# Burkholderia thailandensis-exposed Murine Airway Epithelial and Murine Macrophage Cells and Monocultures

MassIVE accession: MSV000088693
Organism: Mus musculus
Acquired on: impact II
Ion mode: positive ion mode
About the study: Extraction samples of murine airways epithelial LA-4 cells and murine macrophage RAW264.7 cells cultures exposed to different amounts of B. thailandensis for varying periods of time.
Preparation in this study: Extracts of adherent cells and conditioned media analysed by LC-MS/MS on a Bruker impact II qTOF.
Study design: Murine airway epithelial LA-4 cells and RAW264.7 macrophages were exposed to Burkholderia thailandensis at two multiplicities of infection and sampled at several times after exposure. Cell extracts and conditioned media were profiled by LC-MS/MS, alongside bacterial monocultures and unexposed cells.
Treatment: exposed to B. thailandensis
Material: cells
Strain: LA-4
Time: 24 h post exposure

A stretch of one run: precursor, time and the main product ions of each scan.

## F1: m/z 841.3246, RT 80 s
dominant [50-100%]:
841.325
major [20-50%]:
533.207
minor [5-20%]:
346.160; 763.347

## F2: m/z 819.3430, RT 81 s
dominant [50-100%]:
163.108; 819.343
major [20-50%]:
160.042; 162.076; 176.071; 289.139
minor [5-20%]:
144.066; 193.097; 217.065; 271.128; 307.151; 335.106; 337.140
trace [0-5%]:
126.054; 220.042; 450.209

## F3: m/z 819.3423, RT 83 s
dominant [50-100%]:
163.108; 819.343
major [20-50%]:
160.042; 162.076; 176.070; 289.140
minor [5-20%]:
144.066; 193.097; 217.064; 271.128; 307.150; 335.106; 337.139
trace [0-5%]:
220.042

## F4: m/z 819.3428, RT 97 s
dominant [50-100%]:
163.108; 819.342
major [20-50%]:
160.043; 176.070; 289.139
minor [5-20%]:
144.066; 193.097; 217.063; 271.128; 307.150; 335.106
trace [0-5%]:
97.028; 114.037

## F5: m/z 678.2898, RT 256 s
dominant [50-100%]:
147.092
major [20-50%]:
678.290
minor [5-20%]:
359.100

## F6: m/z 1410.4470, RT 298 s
dominant [50-100%]:
353.117
minor [5-20%]:
309.127; 354.120; 705.225
trace [0-5%]:
160.043

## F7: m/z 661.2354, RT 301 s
dominant [50-100%]:
309.126
major [20-50%]:
174.058
minor [5-20%]:
128.052; 160.042; 177.101; 263.121; 353.116
trace [0-5%]:
136.075

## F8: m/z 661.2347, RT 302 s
dominant [50-100%]:
309.127
major [20-50%]:
174.058
minor [5-20%]:
128.052; 177.102; 263.121; 353.116

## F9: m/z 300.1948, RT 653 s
dominant [50-100%]:
300.196
minor [5-20%]:
144.081; 173.083; 198.091; 282.279
trace [0-5%]:
81.070; 130.065; 158.059; 184.075; 189.078; 202.086; 212.107; 226.123; 252.270

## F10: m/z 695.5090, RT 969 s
dominant [50-100%]:
695.508
major [20-50%]:
146.981; 512.444
trace [0-5%]:
252.232

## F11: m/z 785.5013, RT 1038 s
dominant [50-100%]:
785.501
major [20-50%]:
184.073; 315.104; 493.387
minor [5-20%]:
559.307
trace [0-5%]:
146.981; 333.115

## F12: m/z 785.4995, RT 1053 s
dominant [50-100%]:
785.501
major [20-50%]:
184.072; 315.104
minor [5-20%]:
333.114; 493.386; 559.309; 639.443
trace [0-5%]:
86.096

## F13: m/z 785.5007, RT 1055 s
dominant [50-100%]:
785.501
major [20-50%]:
184.073; 315.105; 493.386
minor [5-20%]:
333.116; 559.308

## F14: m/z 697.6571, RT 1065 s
dominant [50-100%]:
184.073; 360.323
trace [0-5%]:
86.096; 125.000

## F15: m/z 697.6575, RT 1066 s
dominant [50-100%]:
184.073; 360.323
trace [0-5%]:
86.096; 124.999

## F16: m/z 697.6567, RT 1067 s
dominant [50-100%]:
184.073; 360.324
trace [0-5%]:
86.096

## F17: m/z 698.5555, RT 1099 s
dominant [50-100%]:
184.073
minor [5-20%]:
86.096; 262.253

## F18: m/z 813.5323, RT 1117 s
dominant [50-100%]:
184.073; 813.535
major [20-50%]:
315.104
minor [5-20%]:
521.419
trace [0-5%]:
86.096

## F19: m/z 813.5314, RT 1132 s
dominant [50-100%]:
184.073; 813.533
major [20-50%]:
315.105
minor [5-20%]:
146.981; 521.419

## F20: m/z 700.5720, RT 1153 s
dominant [50-100%]:
184.072; 264.268
minor [5-20%]:
682.559
trace [0-5%]:
86.096

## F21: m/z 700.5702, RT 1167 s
dominant [50-100%]:
184.073
major [20-50%]:
264.268
minor [5-20%]:
86.096; 698.485
trace [0-5%]:
520.508; 682.558

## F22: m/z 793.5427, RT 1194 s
dominant [50-100%]:
407.329; 542.492
major [20-50%]:
86.096; 146.981; 666.486
minor [5-20%]:
425.340; 725.557; 793.546

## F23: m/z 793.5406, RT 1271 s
dominant [50-100%]:
86.096; 146.981; 184.073; 542.491
major [20-50%]:
666.485; 725.556
minor [5-20%]:
185.991; 793.543
trace [0-5%]:
95.085; 120.966
